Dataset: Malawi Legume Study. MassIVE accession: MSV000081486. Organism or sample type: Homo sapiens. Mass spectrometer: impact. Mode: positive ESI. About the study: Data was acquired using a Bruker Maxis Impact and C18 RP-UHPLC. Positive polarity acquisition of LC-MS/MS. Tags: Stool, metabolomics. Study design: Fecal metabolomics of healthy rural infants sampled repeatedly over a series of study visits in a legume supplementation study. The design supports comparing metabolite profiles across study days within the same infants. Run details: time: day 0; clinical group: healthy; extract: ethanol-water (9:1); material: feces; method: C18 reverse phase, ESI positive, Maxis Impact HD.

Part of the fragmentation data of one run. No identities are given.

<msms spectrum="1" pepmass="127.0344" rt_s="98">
<mz_values>120.9754 109.0218 102.9688 99.0050 86.9565 86.0965 84.9580 84.0474 81.0688</mz_values>
<intensity_values>86 129 210 99 141 86 999 86 90</intensity_values>
</msms>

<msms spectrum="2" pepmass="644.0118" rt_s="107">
<mz_values>644.0102 639.6575 625.1999 599.9565 536.9546 532.0618 511.4776 499.5058 468.4015 454.6897 453.0193 438.8988 425.1107 415.9705 413.0184 358.1423 318.8709 125.0624</mz_values>
<intensity_values>999 87 77 90 151 69 82 131 72 72 56 77 72 56 72 56 79 67</intensity_values>
</msms>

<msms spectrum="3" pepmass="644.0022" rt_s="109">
<mz_values>626.2458 548.6433 529.6441 528.5328 520.2147 486.7141 456.9681 440.0235 428.4735 397.9971 377.0798 371.3760 348.6851 246.9309 205.0694 201.0301 174.1225 144.0692</mz_values>
<intensity_values>560 680 579 999 560 680 739 599 579 779 579 599 680 560 599 659 639 579</intensity_values>
</msms>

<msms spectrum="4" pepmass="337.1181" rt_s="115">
<mz_values>335.1396 335.0894 317.9773 314.8814 307.1801 301.9031 270.8606 267.0612 265.2583 241.9726 239.0697 233.0280 202.0475 194.1176 177.0339 159.0146 158.0760 120.0803</mz_values>
<intensity_values>482 431 413 431 672 603 482 568 396 448 396 465 655 482 448 448 448 999</intensity_values>
</msms>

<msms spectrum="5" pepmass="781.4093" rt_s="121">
<mz_values>781.4120 766.9446 664.7618 644.0067 595.3063 367.1987 362.0708 356.2033 355.1959 258.1421 209.0893 204.0894 201.8122 201.1312 200.1026 199.1074 187.1083 169.1026</mz_values>
<intensity_values>999 93 156 140 93 105 82 93 266 105 110 100 93 77 86 156 390 79</intensity_values>
</msms>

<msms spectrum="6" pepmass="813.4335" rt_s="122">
<mz_values>813.4333 777.6280 738.3662 736.6893 707.1949 699.9930 613.3314 507.8121 415.2234 353.1723 302.1839 274.0928 256.0902 217.1128 204.0887 199.1060 186.0722 138.0547</mz_values>
<intensity_values>999 76 79 92 92 79 102 74 125 79 74 92 102 113 171 139 123 102</intensity_values>
</msms>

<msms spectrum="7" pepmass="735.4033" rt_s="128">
<mz_values>735.4055 697.4350 664.3694 616.2709 372.1850 371.1938 365.2158 337.2231 274.1378 267.1567 266.1517 199.1059 195.1145 171.1209 169.0980 167.1165 144.0566 141.1047</mz_values>
<intensity_values>999 50 79 59 54 898 141 123 219 60 172 62 88 54 233 95 56 145</intensity_values>
</msms>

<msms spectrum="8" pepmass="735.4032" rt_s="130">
<mz_values>735.4032 664.3689 462.2798 391.2443 372.1965 371.1926 371.1505 365.2159 337.2260 294.1813 275.1359 274.1393 266.1549 199.1109 195.1151 169.1338 169.0991 141.1041</mz_values>
<intensity_values>999 51 26 30 105 480 36 76 48 27 33 84 69 32 36 31 202 46</intensity_values>
</msms>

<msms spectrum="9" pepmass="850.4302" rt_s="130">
<mz_values>850.4304 617.0269 558.0817 530.8449 521.3569 487.2141 486.2187 486.1776 484.0942 468.1981 389.1759 266.1508 223.1311 204.0861 200.1119 195.1141 171.1076 141.1048</mz_values>
<intensity_values>879 113 126 101 120 254 999 98 107 126 113 190 101 227 120 156 150 98</intensity_values>
</msms>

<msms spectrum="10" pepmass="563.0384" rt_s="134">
<mz_values>561.3004 526.2253 479.5650 458.7019 431.7116 427.1805 330.9405 311.0241 295.0143 294.0186 293.9349 293.0142 271.0324 251.0908 175.0068 156.0111 138.0562 75.0431</mz_values>
<intensity_values>36 46 40 42 42 36 40 69 107 136 36 999 104 36 35 74 40 42</intensity_values>
</msms>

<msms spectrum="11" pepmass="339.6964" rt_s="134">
<mz_values>338.1082 337.2291 330.6912 315.1732 314.1736 296.1542 295.1691 294.1809 271.0329 266.1830 266.1517 243.0394 217.1193 170.1001 169.0990 142.1086 141.1036 102.0533</mz_values>
<intensity_values>684 182 140 214 441 172 587 308 146 143 178 146 263 143 694 172 999 169</intensity_values>
</msms>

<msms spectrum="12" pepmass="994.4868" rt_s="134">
<mz_values>994.4858 991.3738 759.8992 744.5470 664.3687 631.2852 625.3036 624.3026 533.2155 499.2476 372.1942 371.1949 294.1783 293.0167 274.1433 215.0161 204.0904 195.1133</mz_values>
<intensity_values>911 106 109 106 743 123 173 147 138 138 397 999 138 120 370 129 129 173</intensity_values>
</msms>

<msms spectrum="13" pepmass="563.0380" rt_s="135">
<mz_values>544.8890 509.1346 506.5248 451.0281 446.0345 398.9988 397.1230 352.0090 343.1583 342.9814 295.0153 294.0093 293.0144 271.0312 197.0939 168.0690 159.0109 84.0782</mz_values>
<intensity_values>67 58 58 60 63 67 54 54 67 54 110 87 999 61 94 110 52 54</intensity_values>
</msms>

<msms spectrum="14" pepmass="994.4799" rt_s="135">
<mz_values>994.4798 787.2126 749.5709 664.3679 630.2760 607.1302 520.6350 409.2114 391.2471 372.1960 371.1937 294.1832 274.1399 271.0290 266.1887 260.0907 244.0966 195.1146</mz_values>
<intensity_values>465 75 86 129 97 93 86 84 157 116 999 215 230 93 250 86 80 233</intensity_values>
</msms>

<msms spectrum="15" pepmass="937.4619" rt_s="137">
<mz_values>937.4609 837.7437 624.3094 609.3661 608.3382 607.3516 545.9695 506.2648 315.1794 314.1725 295.1768 294.1814 266.1887 218.1334 217.1195 212.1407 195.1121 169.1372</mz_values>
<intensity_values>999 59 233 63 64 257 53 53 87 629 86 175 107 96 121 92 76 89</intensity_values>
</msms>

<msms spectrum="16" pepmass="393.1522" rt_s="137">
<mz_values>393.1563 333.1400 332.0483 328.1012 307.7252 301.1044 300.1099 297.0832 295.0667 272.1236 258.0940 257.0915 241.1014 240.0869 217.0915 216.0888 203.0804 176.0859</mz_values>
<intensity_values>872 122 95 87 90 87 717 142 105 160 85 137 122 335 190 999 87 90</intensity_values>
</msms>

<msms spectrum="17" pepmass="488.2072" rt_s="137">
<mz_values>488.2102 380.1808 371.8642 370.6618 336.6566 322.0244 317.0512 314.1598 302.6794 241.1180 237.1120 229.1500 188.0139 180.0937 178.0247 129.1068 129.0643 84.0452</mz_values>
<intensity_values>999 109 102 116 105 102 133 116 133 109 133 129 99 99 102 105 122 109</intensity_values>
</msms>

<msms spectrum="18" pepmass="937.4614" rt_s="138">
<mz_values>937.4603 816.5729 626.2952 625.3008 624.2934 608.3501 607.3499 606.2907 477.0837 409.1995 331.1175 315.1739 314.1747 295.1874 294.1810 217.1194 195.1100 167.1186</mz_values>
<intensity_values>999 47 64 86 77 64 298 60 45 50 45 164 621 46 271 316 142 47</intensity_values>
</msms>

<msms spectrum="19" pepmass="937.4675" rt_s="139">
<mz_values>937.4585 934.4444 917.9985 650.9920 624.2857 622.0268 609.3323 608.3305 607.3407 600.0266 428.1876 315.1800 314.1733 294.1834 266.1960 219.1248 217.1198 185.0575</mz_values>
<intensity_values>518 87 92 94 110 82 92 101 291 87 80 133 999 277 103 110 296 94</intensity_values>
</msms>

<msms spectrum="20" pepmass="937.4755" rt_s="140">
<mz_values>937.4635 814.3028 624.3017 608.3416 583.1641 385.2124 315.1841 314.1727 294.1796 291.2005 242.0762 227.0822 217.1181 212.1399 204.0929 198.1299 195.1145 185.0589</mz_values>
<intensity_values>686 92 103 121 90 73 172 999 489 90 117 92 233 128 106 84 136 189</intensity_values>
</msms>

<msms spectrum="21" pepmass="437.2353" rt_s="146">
<mz_values>437.2357 434.8474 434.6968 403.9548 396.9534 396.4666 380.6716 378.0791 337.6577 293.9597 279.2071 242.0983 234.1219 215.0877 197.0589 183.1635 95.0522 86.0947</mz_values>
<intensity_values>999 85 97 91 94 85 82 82 102 97 125 85 85 114 97 139 99 94</intensity_values>
</msms>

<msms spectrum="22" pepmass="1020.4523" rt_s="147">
<mz_values>1020.4532 875.3979 874.3887 672.3143 671.3120 654.2735 605.2507 459.1947 371.1846 301.1296 284.1033 273.1382 270.1439 256.1138 213.1252 186.0710 127.0888 126.0502</mz_values>
<intensity_values>999 91 168 172 193 54 91 67 112 134 56 87 135 58 468 54 82 51</intensity_values>
</msms>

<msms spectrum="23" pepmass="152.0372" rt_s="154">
<mz_values>152.0349 144.0793 143.0712 140.0295 138.0370 132.0837 131.9595 131.0751 130.0619 123.0795 118.0639 115.0519 113.9607 112.9473 85.0283</mz_values>
<intensity_values>999 278 284 166 243 708 160 160 284 173 173 451 139 118 160</intensity_values>
</msms>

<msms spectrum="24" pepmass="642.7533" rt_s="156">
<mz_values>642.7550 635.3671 570.7355 570.2318 569.7249 565.9338 538.3260 537.3792 537.2448 517.5646 482.4406 468.1899 395.1085 340.1536 213.1260 204.0938 126.0564 75.0410</mz_values>
<intensity_values>999 77 121 140 248 80 89 72 77 59 65 59 61 58 165 72 59 58</intensity_values>
</msms>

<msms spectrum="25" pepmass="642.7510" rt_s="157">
<mz_values>642.7521 641.2036 636.2612 628.2338 569.7290 516.1542 511.6049 510.4247 510.2099 509.7029 503.9444 473.0808 448.1649 438.1184 416.0729 213.1241 130.0618 75.0420</mz_values>
<intensity_values>999 100 98 92 338 151 100 106 100 180 172 92 108 95 103 106 103 182</intensity_values>
</msms>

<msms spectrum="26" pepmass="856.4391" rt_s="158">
<mz_values>856.4446 766.9903 665.7455 593.7289 582.6545 569.1929 477.7547 464.5408 401.2361 372.1945 371.1949 365.2271 295.0858 274.1392 259.1693 181.1446 138.0570 126.0546</mz_values>
<intensity_values>158 124 131 114 114 118 121 128 118 182 999 121 118 178 121 121 138 118</intensity_values>
</msms>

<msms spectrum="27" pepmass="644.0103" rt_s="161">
<mz_values>644.0094 628.7731 568.4874 509.7063 498.1445 471.5263 411.4402 406.9342 402.7042 316.7136 294.0136 266.1656 258.1014 200.0616 162.1136 132.0792 121.9105 105.0678</mz_values>
<intensity_values>999 125 109 93 99 109 99 112 106 102 93 93 106 96 115 109 125 96</intensity_values>
</msms>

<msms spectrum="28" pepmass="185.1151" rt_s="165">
<mz_values>185.1153 183.0105 181.9522 181.0133 180.0171 171.0091 168.0029 163.1122 161.9466 159.0040 144.0698 143.9995 140.9946 137.0546 116.9987 114.9688 81.0712</mz_values>
<intensity_values>999 81 87 93 96 161 127 59 96 68 74 105 68 65 68 81 90</intensity_values>
</msms>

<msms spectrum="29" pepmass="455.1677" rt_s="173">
<mz_values>455.1660 420.9761 382.0240 357.2109 350.0430 333.0980 333.0374 332.0993 315.0897 314.0840 271.0827 228.0795 185.0623 172.0857 164.0698 149.0598 140.0705 136.0758</mz_values>
<intensity_values>34 24 24 24 24 178 26 999 37 63 54 81 26 44 110 32 37 102</intensity_values>
</msms>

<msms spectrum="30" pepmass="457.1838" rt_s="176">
<mz_values>457.1858 334.1079 333.1016 332.1000 315.0935 314.0857 271.0786 270.0977 229.0719 228.0819 172.0893 164.0711</mz_values>
<intensity_values>67 31 205 999 23 81 47 30 40 41 30 113</intensity_values>
</msms>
